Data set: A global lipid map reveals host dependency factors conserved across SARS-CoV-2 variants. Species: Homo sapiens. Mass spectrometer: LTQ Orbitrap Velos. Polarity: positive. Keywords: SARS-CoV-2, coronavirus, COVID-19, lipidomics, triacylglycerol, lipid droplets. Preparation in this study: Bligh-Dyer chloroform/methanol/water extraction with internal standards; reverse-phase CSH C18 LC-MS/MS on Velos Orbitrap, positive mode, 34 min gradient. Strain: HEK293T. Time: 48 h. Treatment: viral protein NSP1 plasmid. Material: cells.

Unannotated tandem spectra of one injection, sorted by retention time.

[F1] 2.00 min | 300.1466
M/Z            intensity %
-----------------------------
122.920        11
131.101        3
160.181        10
198.211        2
208.044        6
240.278        3
254.103        13
255.277        12
268.327        53
269.241        13
281.283        7
282.339        93
283.306        100

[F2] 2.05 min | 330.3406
M/Z            intensity %
-----------------------------
104.993        1
134.033        1
145.091        1
185.808        1
186.059        2
251.720        1
265.326        1
282.690        1
324.002        2
330.338        100

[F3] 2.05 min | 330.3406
M/Z            intensity %
-----------------------------
99.103         7
136.163        10
139.068        41
145.086        13
182.965        10
186.115        42
204.166        12
210.225        18
238.206        42
246.944        14
248.252        23
249.090        33
251.955        14
253.087        67
253.984        26
255.012        25
256.148        26
269.262        100
270.250        7
285.338        10
312.205        67
313.245        45

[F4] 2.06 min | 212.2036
M/Z            intensity %
-----------------------------
108.903        16
124.092        20
135.133        11
138.141        65
141.094        19
150.127        50
153.071        64
156.142        51
166.171        9
170.143        87
178.230        30
179.158        32
180.110        100
184.183        11
195.169        84

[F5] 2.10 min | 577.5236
M/Z            intensity %
-----------------------------
149.117        13
178.077        11
235.161        11
237.292        11
239.297        36
247.228        11
265.289        100
341.730        15
345.208        14
366.705        26
373.314        23
414.128        13
426.847        15
462.868        11
494.987        20
517.190        11
519.075        11
546.212        22
554.012        13
559.516        17
565.653        22
568.987        13

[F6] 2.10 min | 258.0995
M/Z            intensity %
-----------------------------
112.088        2
113.846        2
131.991        2
205.937        2
205.980        2
221.926        2
258.097        100

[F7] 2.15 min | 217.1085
M/Z            intensity %
-----------------------------
129.109        18
155.192        57
157.189        5
158.115        19
173.177        100
198.058        11
199.214        34

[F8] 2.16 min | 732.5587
M/Z            intensity %
-----------------------------
184.026        100
281.282        6
349.340        3
371.352        3
386.783        21
401.313        12
435.351        4
496.344        3
520.779        7
566.352        4
577.009        8
591.877        3
600.860        6
620.842        5
645.507        8
649.987        9
651.182        8
670.218        3
689.748        7
705.934        16
714.769        26
715.467        37

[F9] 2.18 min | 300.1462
M/Z            intensity %
-----------------------------
101.026        5
118.111        2
180.067        11
205.174        3
237.046        3
240.278        6
242.237        16
272.713        4
283.354        100

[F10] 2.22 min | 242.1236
M/Z            intensity %
-----------------------------
91.916         1
95.898         1
99.040         1
100.888        1
106.066        1
126.052        1
134.960        1
137.963        1
206.220        1
207.140        2
224.166        2
242.122        100

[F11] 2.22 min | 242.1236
M/Z            intensity %
-----------------------------
90.029         3
156.087        2
182.067        2
184.205        12
207.113        27
224.118        14
225.084        100
225.782        4

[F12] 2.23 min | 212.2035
M/Z            intensity %
-----------------------------
123.033        18
136.125        73
140.153        100
150.071        40
153.133        17
155.192        25
167.172        5
171.857        15
176.160        46

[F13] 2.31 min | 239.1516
M/Z            intensity %
-----------------------------
89.092         34
132.988        100
151.134        9
177.065        30
195.067        9
221.097        13

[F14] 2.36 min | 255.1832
M/Z            intensity %
-----------------------------
81.065         3
95.064         6
97.086         3
111.043        2
116.106        3
130.040        4
137.074        3
147.062        100
155.180        4
157.178        17
161.087        8
175.113        8
176.964        7
179.015        6
210.189        7
213.142        8
217.920        2
225.095        8
227.103        3
228.185        16
237.139        79
238.174        7

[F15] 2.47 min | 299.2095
M/Z            intensity %
-----------------------------
137.078        3
153.188        2
155.187        16
163.149        3
167.987        3
184.117        3
198.168        100
199.213        19
211.233        7
213.052        4
217.149        3
237.205        2
238.160        16
239.246        3
241.212        3
253.284        7
267.138        16
268.261        10
280.323        6
281.232        25
282.215        9
290.681        3

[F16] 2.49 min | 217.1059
M/Z            intensity %
-----------------------------
97.132         5
101.053        3
125.100        7
142.087        5
143.018        7
155.131        74
156.095        11
157.081        2
158.011        3
159.138        13
160.155        4
173.135        82
180.980        3
182.229        11
185.161        27
198.140        3
199.097        100
200.169        13

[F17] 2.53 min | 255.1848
M/Z            intensity %
-----------------------------
103.040        7
111.149        6
123.006        8
125.077        11
129.167        5
135.180        14
155.140        13
173.036        62
186.207        9
187.113        100
193.239        5
194.236        10
195.239        41
196.155        6
199.247        12
201.185        9
213.261        14
219.166        22
223.099        15
225.261        27
227.211        28
237.223        51

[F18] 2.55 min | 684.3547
M/Z            intensity %
-----------------------------
221.188        3
296.152        3
367.318        2
429.101        11
520.307        6
555.002        2
626.251        100
639.396        13
649.598        3
664.091        2
667.398        2

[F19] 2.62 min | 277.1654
M/Z            intensity %
-----------------------------
163.129        10
172.124        12
201.137        4
202.099        17
203.138        57
204.236        16
205.262        6
217.187        11
219.260        27
220.177        7
224.123        4
233.164        33
242.951        5
245.164        100
249.261        8
259.073        28

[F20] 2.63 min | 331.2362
M/Z            intensity %
-----------------------------
116.091        2
185.124        100
187.140        9
199.120        18
256.205        11
270.225        12
313.243        4

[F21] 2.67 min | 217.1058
M/Z            intensity %
-----------------------------
110.120        5
129.886        9
138.104        7
142.142        3
147.116        29
148.140        9
155.154        70
159.167        11
173.197        65
181.128        5
185.171        100
186.213        73
199.246        79
200.054        10

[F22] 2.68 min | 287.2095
M/Z            intensity %
-----------------------------
155.125        18
205.154        4
218.194        2
226.216        100
229.238        2
243.250        3
255.179        100
269.225        8
270.195        3

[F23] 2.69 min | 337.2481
M/Z            intensity %
-----------------------------
254.996        13
269.008        10
276.200        100

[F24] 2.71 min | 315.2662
M/Z            intensity %
-----------------------------
254.213        100
283.154        2
315.266        42

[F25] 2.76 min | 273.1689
M/Z            intensity %
-----------------------------
109.150        3
143.100        2
159.178        8
165.069        4
171.223        9
185.152        7
198.017        2
198.905        4
205.194        4
212.171        100
215.197        7
229.268        6
241.198        17
243.150        3
254.211        2
255.265        19

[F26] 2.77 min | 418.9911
M/Z            intensity %
-----------------------------
90.978         5
104.993        88
160.123        4
172.981        21
186.996        100
188.161        2
249.727        2
254.986        5
269.002        4
279.076        2
295.097        3
379.990        2
398.037        2
401.141        7

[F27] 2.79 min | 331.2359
M/Z            intensity %
-----------------------------
185.092        100
187.135        11
199.141        23
256.205        12
270.191        6
313.264        2

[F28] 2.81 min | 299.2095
M/Z            intensity %
-----------------------------
155.108        24
185.133        5
198.162        100
199.073        10
210.170        6
211.235        4
217.195        2
254.202        2
256.268        12
263.328        3
267.262        8
268.244        4
281.267        15
282.345        7

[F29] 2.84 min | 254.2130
M/Z            intensity %
-----------------------------
98.069         3
142.046        12
153.056        5
184.205        5
187.104        3
196.097        9
198.226        7
208.253        5
209.076        5
222.194        100
223.240        16
237.281        54

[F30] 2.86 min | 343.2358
M/Z            intensity %
-----------------------------
116.071        9
197.130        2
199.146        17
201.161        52
282.245        100
343.237        31

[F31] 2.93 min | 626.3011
M/Z            intensity %
-----------------------------
178.045        2
269.061        2
270.125        22
296.097        24
309.104        3
401.199        9
402.222        2
449.218        4
462.208        2
494.241        3
519.279        14
520.206        100
564.207        26
581.174        11

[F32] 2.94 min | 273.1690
M/Z            intensity %
-----------------------------
135.129        7
137.043        3
158.201        2
161.123        3
167.121        2
179.154        3
183.187        2
185.185        4
199.226        23
203.171        6
211.262        7
212.109        17
216.747        6
219.201        4
227.160        5
241.179        19
242.152        8
255.147        100
256.234        4

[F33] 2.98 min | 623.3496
M/Z            intensity %
-----------------------------
102.128        100
130.160        2
225.106        3
270.162        24
296.142        18
431.190        9
475.182        2
476.248        5
520.238        34

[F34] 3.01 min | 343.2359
M/Z            intensity %
-----------------------------
116.071        5
199.145        8
201.161        25
282.245        100
343.238        15

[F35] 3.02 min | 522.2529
M/Z            intensity %
-----------------------------
177.149        2
265.334        2
270.146        100
296.151        15
340.156        4
358.163        8
401.231        27
429.258        4
433.217        34
449.308        4
477.210        53
494.365        14
503.554        10
504.519        5

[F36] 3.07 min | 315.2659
M/Z            intensity %
-----------------------------
209.108        4
254.213        100
315.266        46

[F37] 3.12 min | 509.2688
M/Z            intensity %
-----------------------------
184.055        12
227.221        12
257.154        37
281.122        11
311.292        14
331.268        15
363.710        9
427.210        33
430.778        9
447.209        15
449.317        16
451.281        41
465.416        9
467.383        17
471.966        8
473.198        9
477.255        100
490.280        24
491.192        67
492.149        11
499.981        16
500.908        18

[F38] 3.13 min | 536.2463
M/Z            intensity %
-----------------------------
211.240        3
213.097        26
225.113        7
270.238        3
281.160        8
317.148        2
319.135        51
331.165        11
411.227        5
424.364        5
425.234        100
491.297        9
501.225        3
503.171        14
518.401        7
519.211        17

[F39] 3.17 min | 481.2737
M/Z            intensity %
-----------------------------
141.102        8
187.164        8
199.103        18
239.272        8
281.079        8
283.202        7
313.273        14
339.189        17
344.960        13
357.331        16
374.192        11
388.200        68
409.265        14
421.298        17
423.181        100
432.289        16
439.053        8
445.373        11
446.446        7
449.091        11
463.335        72
472.354        35

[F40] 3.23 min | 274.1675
M/Z            intensity %
-----------------------------
115.972        3
117.952        3
126.146        5
129.131        3
137.088        2
138.134        74
141.086        6
150.128        2
172.205        39
175.102        2
185.229        11
186.209        12
216.238        7
229.155        2
232.133        10
238.280        13
239.247        3
242.257        8
256.178        100
257.235        28

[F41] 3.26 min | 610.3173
M/Z            intensity %
-----------------------------
253.037        4
270.237        3
355.046        55
356.092        2
371.108        3
402.240        3
431.927        3
492.168        4
508.357        3
512.119        2
529.091        5
543.588        3
550.537        3
552.182        100
552.847        6
564.219        3
565.337        9
578.281        6
585.366        4
592.177        13
593.262        12
601.144        2

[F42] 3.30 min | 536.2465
M/Z            intensity %
-----------------------------
211.189        2
213.014        25
225.119        7
281.086        9
319.105        49
331.187        5
411.219        7
425.178        100
501.526        2
503.090        13
519.011        27

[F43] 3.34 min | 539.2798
M/Z            intensity %
-----------------------------
257.227        49
284.138        15
315.295        15
364.772        18
428.360        36
433.241        21
445.285        19
451.299        17
457.184        28
477.549        13
479.240        48
481.298        100
491.240        24
495.406        13
505.552        16
506.204        89
507.169        16
513.257        16
514.103        30
521.311        74
522.202        19
528.051        27

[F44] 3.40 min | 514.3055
M/Z            intensity %
-----------------------------
329.011        2
331.184        5
357.692        2
373.340        2
392.477        3
415.380        2
425.340        2
429.195        6
432.191        4
453.250        4
455.499        5
456.237        100
469.470        4
471.296        4
482.284        5
483.742        3
495.538        37
496.339        21
497.369        26

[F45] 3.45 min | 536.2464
M/Z            intensity %
-----------------------------
213.035        17
225.082        6
281.015        5
319.104        54
331.195        3
411.133        4
423.968        3
425.155        100
478.251        3
503.080        9
518.453        3
519.182        9

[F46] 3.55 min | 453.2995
M/Z            intensity %
-----------------------------
270.292        7
271.096        3
293.211        3
311.136        11
351.413        3
354.226        2
366.338        3
371.311        7
381.441        3
386.841        3
390.144        6
392.687        5
395.373        100
399.773        4
400.474        2
408.177        7
425.315        3
426.831        2
435.351        18
436.399        4

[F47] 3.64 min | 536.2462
M/Z            intensity %
-----------------------------
213.098        17
225.120        3
281.143        6
317.242        3
319.164        53
331.144        3
425.223        100
478.421        2
503.061        9
518.337        7
519.140        19

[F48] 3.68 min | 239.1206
M/Z            intensity %
-----------------------------
106.135        7
118.055        7
133.150        7
134.026        20
151.127        3
177.114        2
194.065        12
211.079        100
221.226        4

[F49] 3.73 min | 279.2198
M/Z            intensity %
-----------------------------
85.120         5
89.031         40
129.100        3
133.095        27
151.017        4
173.100        37
177.127        24
195.098        100
205.005        3
217.173        9
235.188        7
261.254        3

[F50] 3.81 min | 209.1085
M/Z            intensity %
-----------------------------
121.114        15
138.074        8
163.123        35
167.203        4
178.187        15
191.247        100

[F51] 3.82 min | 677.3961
M/Z            intensity %
-----------------------------
100.113        12
106.066        17
251.871        5
270.163        28
296.141        28
324.211        14
350.191        14
401.200        100
405.212        18
435.758        6
449.199        67
455.119        5
492.207        8
494.258        23
512.383        5
520.243        11
551.928        5
552.605        5
574.284        39
615.319        6
659.260        6
660.435        5

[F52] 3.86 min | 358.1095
M/Z            intensity %
-----------------------------
178.138        7
191.138        18
217.080        5
237.172        6
249.879        7
265.227        7
266.312        45
271.074        38
283.233        5
296.290        98
297.331        46
312.382        34
313.272        18
314.364        9
316.304        24
322.184        10
326.312        6
329.276        8
339.380        19
340.350        100
341.288        45
343.150        8

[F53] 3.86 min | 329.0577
M/Z            intensity %
-----------------------------
98.985         100
110.848        6
118.026        5
161.867        5
161.964        5
174.993        19
266.250        10
268.266        25
271.183        6
283.249        7
284.259        41
301.170        6
311.306        10

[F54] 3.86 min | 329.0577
M/Z            intensity %
-----------------------------
103.078        3
117.119        10
118.082        3
129.168        3
138.064        3
161.115        2
175.000        17
177.021        10
181.140        4
182.874        5
199.164        6
210.113        13
237.240        19
251.031        32
253.018        100
255.066        16
268.302        38
269.323        9
271.188        5
272.329        4
311.252        30
312.047        9

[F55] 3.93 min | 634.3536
M/Z            intensity %
-----------------------------
451.227        8
575.633        16
576.333        100
617.409        15

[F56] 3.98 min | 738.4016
M/Z            intensity %
-----------------------------
555.291        15
679.485        11
680.383        100

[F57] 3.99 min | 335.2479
M/Z            intensity %
-----------------------------
238.218        85
274.195        100
299.271        4
335.248        27

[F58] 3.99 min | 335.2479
M/Z            intensity %
-----------------------------
238.218        13
274.172        100
299.257        14

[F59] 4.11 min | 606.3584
M/Z            intensity %
-----------------------------
423.323        8
455.292        12
481.321        10
548.226        100
588.715        2

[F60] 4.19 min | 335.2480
M/Z            intensity %
-----------------------------
124.076        3
230.119        7
238.218        100
274.195        91
299.271        9
335.249        20

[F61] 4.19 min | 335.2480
M/Z            intensity %
-----------------------------
238.240        13
274.196        100
299.244        32
317.278        3

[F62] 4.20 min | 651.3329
M/Z            intensity %
-----------------------------
184.095        18
279.186        18
349.264        19
370.210        18
371.201        30
423.351        17
469.135        30
470.043        20
479.303        16
547.422        22
550.404        25
564.908        26
568.728        23
591.313        47
593.374        100
606.727        17
613.341        16
615.553        17
623.690        19
632.617        46
633.479        23
634.397        23

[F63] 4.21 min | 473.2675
M/Z            intensity %
-----------------------------
240.927        25
251.184        18
309.688        55
327.157        23
335.404        29
340.205        22
353.339        15
357.142        23
366.913        22
370.290        19
391.150        27
404.955        16
412.468        34
414.073        34
415.261        84
426.378        30
432.234        21
437.395        43
438.498        16
443.325        50
455.369        100
456.273        60
